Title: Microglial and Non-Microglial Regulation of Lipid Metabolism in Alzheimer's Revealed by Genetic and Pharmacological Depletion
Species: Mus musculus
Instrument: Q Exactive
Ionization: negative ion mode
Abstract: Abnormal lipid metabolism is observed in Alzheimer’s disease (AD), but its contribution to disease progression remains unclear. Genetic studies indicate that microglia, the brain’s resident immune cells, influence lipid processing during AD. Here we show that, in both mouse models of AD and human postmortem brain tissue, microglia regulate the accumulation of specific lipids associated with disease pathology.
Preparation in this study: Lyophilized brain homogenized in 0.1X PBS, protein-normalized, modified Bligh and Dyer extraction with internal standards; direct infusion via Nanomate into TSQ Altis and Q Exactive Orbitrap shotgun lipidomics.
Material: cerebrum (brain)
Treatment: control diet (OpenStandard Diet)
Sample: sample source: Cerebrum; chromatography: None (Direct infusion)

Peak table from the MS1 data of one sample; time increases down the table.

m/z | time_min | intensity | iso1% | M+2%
780.527 | 2.33 | 1.5e4 | - | -
803.515 | 2.33 | 1.5e4 | - | -
736.949 | 2.34 | 1.8e4 | - | -
552.972 | 2.34 | 1.6e4 | - | -
602.969 | 2.34 | 1.6e4 | - | -
866.500 | 2.35 | 2.2e4 | - | -
842.545 | 2.35 | 1.8e4 | - | -
738.958 | 2.35 | 1.6e4 | - | -
620.416 | 2.36 | 3.1e4 | - | -
834.947 | 2.36 | 1.6e4 | - | -
718.957 | 2.37 | 1.8e4 | - | -
628.369 | 2.39 | 3.0e4 | - | -
751.000 | 2.40 | 3.5e4 | - | -
748.484 | 2.40 | 3.0e4 | - | -
735.977 | 2.40 | 2.7e4 | - | -
937.938 | 2.40 | 2.4e4 | - | -
860.589 | 2.40 | 2.1e4 | - | -
785.550 | 2.41 | 2.1e4 | - | -
773.992 | 2.42 | 3.5e4 | - | -
765.524 | 2.42 | 3.0e4 | - | -
807.498 | 2.42 | 2.8e4 | - | -
777.439 | 2.42 | 2.6e4 | - | -
809.515 | 2.42 | 2.4e4 | - | -
830.531 | 2.42 | 2.2e4 | - | -
787.851 | 2.42 | 2.1e4 | - | -
840.561 | 2.42 | 2.0e4 | - | -
570.950 | 2.43 | 3.1e4 | - | -
747.977 | 2.43 | 2.8e4 | - | -
800.541 | 2.43 | 2.6e4 | - | -
617.401 | 2.43 | 2.4e4 | - | -
820.947 | 2.43 | 2.3e4 | - | -
896.978 | 2.43 | 2.2e4 | - | -
686.854 | 2.43 | 2.1e4 | - | -
729.404 | 2.44 | 3.8e4 | - | -
788.520 | 2.44 | 2.6e4 | - | -
785.437 | 2.44 | 2.4e4 | - | -
612.914 | 2.44 | 2.2e4 | - | -
734.435 | 2.45 | 2.1e4 | - | -
720.953 | 2.45 | 2.1e4 | - | -
884.425 | 2.47 | 3.1e4 | - | -
634.958 | 2.49 | 2.2e4 | - | -
753.900 | 2.49 | 2.1e4 | - | -
681.441 | 2.50 | 3.3e4 | - | -
727.001 | 2.50 | 3.0e4 | - | -
784.431 | 2.51 | 3.4e4 | - | -
779.401 | 2.51 | 2.8e4 | - | -
620.959 | 2.51 | 2.1e4 | - | -
704.958 | 2.51 | 2.0e4 | - | -
753.954 | 2.51 | 1.9e4 | - | -
749.529 | 2.53 | 2.5e4 | - | -
712.368 | 2.53 | 1.9e4 | - | -
670.956 | 2.54 | 2.8e4 | - | -
747.477 | 2.56 | 3.6e4 | - | -
577.954 | 2.56 | 3.4e4 | - | -
892.530 | 2.56 | 3.3e4 | - | -
725.991 | 2.56 | 3.1e4 | - | -
872.920 | 2.56 | 2.5e4 | - | -
675.443 | 2.56 | 2.3e4 | - | -
958.420 | 2.56 | 1.8e4 | - | -
845.896 | 2.57 | 3.1e4 | - | -
594.915 | 2.57 | 2.1e4 | - | -
629.411 | 2.57 | 1.9e4 | - | -
794.947 | 2.57 | 1.8e4 | - | -
646.952 | 2.58 | 3.6e4 | - | -
829.397 | 2.58 | 3.4e4 | - | -
755.942 | 2.58 | 3.4e4 | - | -
679.407 | 2.58 | 2.7e4 | - | -
579.414 | 2.58 | 2.2e4 | - | -
789.958 | 2.58 | 2.1e4 | - | -
784.431 | 2.59 | 3.3e4 | - | -
751.939 | 2.59 | 2.9e4 | - | -
886.604 | 2.59 | 2.9e4 | - | -
612.914 | 2.59 | 2.7e4 | - | -
666.342 | 2.59 | 2.5e4 | - | -
602.451 | 2.59 | 2.5e4 | - | -
606.944 | 2.59 | 2.4e4 | - | -
694.953 | 2.59 | 2.0e4 | - | -
792.433 | 2.60 | 3.7e4 | - | -
984.417 | 2.60 | 3.6e4 | - | -
879.603 | 2.60 | 3.4e4 | - | -
628.369 | 2.60 | 3.1e4 | - | -
766.928 | 2.60 | 3.1e4 | - | -
739.506 | 2.60 | 3.0e4 | - | -
808.510 | 2.60 | 2.8e4 | - | -
674.482 | 2.60 | 2.8e4 | - | -
988.928 | 2.60 | 2.6e4 | - | -
954.839 | 2.60 | 2.6e4 | - | -
939.832 | 2.60 | 2.5e4 | - | -
845.563 | 2.60 | 2.3e4 | - | -
822.525 | 2.60 | 2.2e4 | - | -
949.915 | 2.60 | 2.2e4 | - | -
907.635 | 2.61 | 3.7e4 | - | -
785.437 | 2.61 | 3.4e4 | - | -
879.497 | 2.61 | 3.4e4 | - | -
786.562 | 2.61 | 2.7e4 | - | -
971.941 | 2.61 | 2.5e4 | - | -
748.483 | 2.62 | 3.8e4 | - | -
735.475 | 2.62 | 3.5e4 | - | -
611.283 | 2.62 | 3.4e4 | - | -
738.943 | 2.62 | 3.3e4 | - | -
639.297 | 2.62 | 3.2e4 | - | -
762.400 | 2.62 | 3.0e4 | - | -
945.385 | 2.62 | 3.0e4 | - | -
725.439 | 2.62 | 2.8e4 | - | -
820.560 | 2.62 | 2.5e4 | - | -
818.526 | 2.62 | 2.4e4 | - | -
723.475 | 2.62 | 2.3e4 | - | -
746.946 | 2.62 | 2.2e4 | - | -
724.985 | 2.63 | 3.5e4 | - | -
845.643 | 2.63 | 3.0e4 | - | -
740.382 | 2.63 | 2.9e4 | - | -
927.884 | 2.63 | 2.7e4 | - | -
611.907 | 2.63 | 2.6e4 | - | -
787.852 | 2.63 | 2.6e4 | - | -
862.392 | 2.63 | 2.5e4 | - | -
684.955 | 2.63 | 2.5e4 | - | -
601.320 | 2.63 | 2.5e4 | - | -
775.436 | 2.64 | 3.9e4 | - | -
825.432 | 2.64 | 3.7e4 | - | -
655.949 | 2.64 | 3.1e4 | - | -
646.412 | 2.65 | 2.2e4 | - | -
584.961 | 2.66 | 2.7e4 | - | -
978.884 | 2.67 | 3.6e4 | - | -
777.439 | 2.67 | 3.3e4 | - | -
720.953 | 2.67 | 2.1e4 | - | -
556.947 | 2.67 | 2.0e4 | - | -
707.937 | 2.67 | 1.8e4 | - | -
552.455 | 2.70 | 3.9e4 | - | -
863.562 | 2.71 | 2.9e4 | - | -
728.557 | 2.71 | 2.7e4 | - | -
753.900 | 2.71 | 2.6e4 | - | -
809.514 | 2.71 | 2.5e4 | - | -
586.494 | 2.71 | 2.4e4 | - | -
674.482 | 2.71 | 2.3e4 | - | -
907.635 | 2.72 | 3.9e4 | - | -
817.532 | 2.72 | 3.8e4 | - | -
727.507 | 2.72 | 3.6e4 | 97 | -
960.425 | 2.72 | 3.6e4 | - | -
860.635 | 2.72 | 3.5e4 | - | -
748.985 | 2.72 | 3.4e4 | - | -
884.926 | 2.72 | 3.4e4 | - | -
760.483 | 2.72 | 3.4e4 | - | -
823.579 | 2.72 | 2.9e4 | - | -
809.549 | 2.72 | 2.9e4 | - | -
703.904 | 2.72 | 2.9e4 | - | -
596.415 | 2.72 | 2.8e4 | - | -
593.285 | 2.72 | 2.7e4 | - | -
802.557 | 2.72 | 2.7e4 | - | -
765.307 | 2.72 | 2.5e4 | - | -
855.934 | 2.72 | 2.5e4 | - | -
827.516 | 2.72 | 2.4e4 | - | -
751.544 | 2.72 | 2.4e4 | - | -
580.279 | 2.72 | 2.3e4 | - | -
766.513 | 2.72 | 2.3e4 | - | -
712.438 | 2.72 | 2.2e4 | - | -
611.283 | 2.72 | 2.0e4 | - | -
817.577 | 2.73 | 3.1e4 | - | -
814.558 | 2.73 | 2.7e4 | - | -
713.491 | 2.73 | 2.5e4 | - | -
812.540 | 2.76 | 2.6e4 | - | -
955.926 | 2.76 | 2.2e4 | - | -
725.490 | 2.77 | 3.8e4 | - | -
868.430 | 2.77 | 3.3e4 | - | -
835.622 | 2.77 | 2.6e4 | - | -
877.891 | 2.77 | 2.2e4 | - | -
908.425 | 2.77 | 2.2e4 | - | -
784.431 | 2.78 | 2.9e4 | - | -
988.928 | 2.78 | 2.9e4 | - | -
681.441 | 2.78 | 2.6e4 | - | -
779.400 | 2.78 | 2.6e4 | - | -
736.437 | 2.78 | 2.4e4 | - | -
741.375 | 2.78 | 2.0e4 | - | -
838.936 | 2.78 | 2.0e4 | - | -
740.382 | 2.79 | 3.0e4 | - | -
871.947 | 2.79 | 2.1e4 | - | -
758.531 | 2.80 | 2.2e4 | - | -
727.000 | 2.83 | 2.4e4 | - | -
760.984 | 2.83 | 2.1e4 | - | -
971.942 | 2.83 | 2.7e4 | - | -
691.525 | 2.83 | 2.3e4 | - | -
620.960 | 2.83 | 2.0e4 | - | -
702.962 | 2.86 | 2.5e4 | - | -
748.524 | 2.87 | 3.8e4 | - | -
787.851 | 2.87 | 3.0e4 | - | -
829.397 | 2.88 | 3.1e4 | - | -
686.855 | 2.88 | 2.6e4 | - | -
703.904 | 2.89 | 3.6e4 | - | -
855.934 | 2.90 | 3.6e4 | - | -
670.941 | 2.90 | 3.6e4 | - | -
659.449 | 2.90 | 3.5e4 | - | -
638.950 | 2.90 | 3.1e4 | - | -
612.914 | 2.90 | 2.9e4 | - | -
789.958 | 2.90 | 2.8e4 | - | -
729.404 | 2.90 | 4.0e4 | - | -
724.429 | 2.90 | 3.9e4 | - | -
886.604 | 2.90 | 3.9e4 | - | -
751.938 | 2.90 | 3.9e4 | - | -
770.933 | 2.90 | 3.8e4 | - | -
720.953 | 2.90 | 3.8e4 | - | -
592.404 | 2.90 | 3.8e4 | - | -
